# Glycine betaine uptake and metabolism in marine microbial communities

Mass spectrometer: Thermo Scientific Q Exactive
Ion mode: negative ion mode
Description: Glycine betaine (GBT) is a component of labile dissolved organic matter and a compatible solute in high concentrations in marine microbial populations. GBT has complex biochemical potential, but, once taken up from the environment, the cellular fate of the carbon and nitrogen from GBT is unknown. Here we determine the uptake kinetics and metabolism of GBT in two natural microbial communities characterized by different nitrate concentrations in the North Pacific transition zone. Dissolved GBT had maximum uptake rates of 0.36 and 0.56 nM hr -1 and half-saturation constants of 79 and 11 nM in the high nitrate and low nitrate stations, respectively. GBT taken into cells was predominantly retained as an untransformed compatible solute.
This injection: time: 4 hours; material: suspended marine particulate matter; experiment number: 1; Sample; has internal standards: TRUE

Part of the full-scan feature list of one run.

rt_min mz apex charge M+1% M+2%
13.08 144.056 1.1e5 - - -
13.11 61.003 3.3e5 - - -
13.11 60.979 1.8e5 - - -
13.11 61.005 1.4e5 - - -
13.12 133.013 6.6e5 - - -
13.14 76.990 4.9e5 - - -
13.14 117.018 1.4e5 - - -
13.14 187.062 1.3e5 - - -
13.14 173.083 1.1e5 - - -
13.14 190.918 9.8e4 - - -
13.15 110.035 2.0e5 - - -
13.15 107.024 1.8e5 - - -
13.15 74.023 1.2e5 - - -
13.15 94.992 1.0e5 - - -
13.17 122.035 2.3e5 - - -
13.17 346.872 1.8e5 - - -
13.17 138.066 1.5e5 - - -
13.19 348.870 1.5e5 - - -
13.19 114.019 1.2e5 - - -
13.20 272.925 2.9e5 - - -
13.20 253.902 1.3e5 - - -
13.20 261.913 1.2e5 - - -
13.20 256.911 1.1e5 - - -
13.22 60.870 6.2e5 - - -
13.22 61.009 1.4e5 - - -
13.22 171.138 1.3e5 - - -
13.22 177.077 1.2e5 - - -
13.22 246.914 8.0e4 - - -
13.26 147.067 1.9e5 - - -
13.26 266.909 1.0e5 - - -
13.26 173.046 8.6e4 - - -
13.28 138.019 1.3e5 - - -
13.28 246.930 1.2e5 - - -
13.29 199.170 9.6e4 - - -
13.32 141.001 1.4e5 - - -
13.34 60.967 1.3e5 - - -
13.37 60.956 3.7e5 - - -
13.37 228.008 2.1e5 - - -
13.37 203.929 1.7e5 - - -
13.37 191.975 1.6e5 - - -
13.39 61.017 2.2e5 - - -
13.39 60.974 1.4e5 - - -
13.39 192.972 1.3e5 - - -
13.39 232.924 1.2e5 - - -
13.42 230.967 1.4e5 - - -
13.42 207.953 1.4e5 - - -
13.42 112.985 9.8e4 - - -
13.43 166.054 1.4e5 - - -
13.43 173.977 1.0e5 - - -
13.46 118.040 5.1e5 - - -
13.46 120.056 4.6e5 - - -
13.46 121.051 3.8e5 - - -
13.46 228.005 1.9e5 - - -
13.46 114.019 1.2e5 - - -
13.48 80.011 1.3e5 - - -
13.48 208.950 8.3e4 - - -
13.50 203.928 1.3e5 - - -
13.50 286.888 1.2e5 - - -
13.51 206.952 3.5e5 - - -
13.51 200.986 1.7e5 - - -
13.51 92.049 1.4e5 - - -
13.51 253.903 1.3e5 - - -
13.51 137.940 1.0e5 - - -
13.53 148.961 5.6e5 - - -
13.53 172.976 3.7e5 - - -
13.53 117.018 1.3e5 - - -
13.53 348.870 1.2e5 - - -
13.53 322.919 1.2e5 - - -
13.56 80.916 1.7e5 - - -
13.56 60.973 1.4e5 - - -
13.56 99.019 1.3e5 - - -
13.56 232.924 9.2e4 - - -
13.57 274.909 1.4e5 - - -
13.59 222.915 1.5e5 - - -
13.59 78.918 8.4e4 - - -
13.60 65.013 5.8e5 - - -
13.60 61.017 2.9e5 - - -
13.62 60.979 2.4e5 - - -
13.62 171.138 1.1e5 - - -
13.64 249.970 1.5e5 - - -
13.65 148.051 6.0e5 - - -
13.65 131.035 5.5e5 - - -
13.65 66.009 3.3e5 - - -
13.65 186.078 3.1e5 - - -
13.65 146.071 2.2e5 - - -
13.65 124.051 1.8e5 - - -
13.65 187.062 1.8e5 - - -
13.65 138.066 1.7e5 - - -
13.65 111.055 1.6e5 - - -
13.65 121.040 1.4e5 - - -
13.65 101.023 1.3e5 - - -
13.65 97.040 1.2e5 - - -
13.65 112.998 8.9e4 - - -
13.67 171.991 5.1e5 - - -
13.67 189.078 1.9e5 - - -
13.68 92.024 5.5e5 - - -
13.68 110.035 2.2e5 - - -
13.68 108.019 2.1e5 - - -
13.71 60.957 2.6e5 - - -
13.73 63.999 1.5e5 - - -
